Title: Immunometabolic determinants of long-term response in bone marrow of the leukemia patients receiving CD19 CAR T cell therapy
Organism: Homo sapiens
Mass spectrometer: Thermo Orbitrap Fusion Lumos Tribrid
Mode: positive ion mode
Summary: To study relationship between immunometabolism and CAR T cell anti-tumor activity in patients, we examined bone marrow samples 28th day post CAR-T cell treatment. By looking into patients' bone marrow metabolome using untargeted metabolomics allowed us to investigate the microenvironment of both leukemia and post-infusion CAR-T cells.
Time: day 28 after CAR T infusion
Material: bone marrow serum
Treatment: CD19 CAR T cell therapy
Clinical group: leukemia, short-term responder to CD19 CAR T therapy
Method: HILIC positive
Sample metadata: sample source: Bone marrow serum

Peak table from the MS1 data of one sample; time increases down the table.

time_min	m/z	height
0.91	670.5608	6.3e5
0.91	220.1333	5.9e5
0.91	202.2165	5.1e5
0.91	567.4158	4.1e5
0.91	672.5758	2.8e5
0.91	256.3000	2.5e5
0.91	402.3479	2.3e5
0.91	636.5269	2.1e5
0.91	299.1619	1.9e5
0.91	334.3104	1.7e5
0.92	668.5453	1.4e6
0.92	666.5301	1.3e6
0.92	633.5080	9.0e5
0.92	427.3571	8.9e5
0.92	631.4929	7.7e5
0.92	428.3634	7.5e5
0.92	445.1773	7.1e5
0.92	351.2529	6.9e5
0.92	615.4976	6.8e5
0.92	264.0901	6.2e5
0.92	350.1577	4.5e5
0.92	248.1282	4.4e5
0.92	362.1573	4.0e5
0.92	613.4823	3.5e5
0.92	476.3586	3.2e5
0.92	149.0233	2.9e5
0.92	354.2721	2.9e5
0.92	259.1693	2.8e5
0.92	371.2790	2.7e5
0.92	163.0753	2.5e5
0.92	310.2013	2.2e5
0.93	165.0910	9.4e5
0.93	228.0198	4.2e5
0.93	113.0597	2.6e5
0.93	552.4304	1.9e5
0.94	303.2321	4.4e5
0.95	520.5086	1.4e6
0.95	600.4680	1.2e6
0.95	440.3575	1.2e6
0.95	350.3264	1.2e6
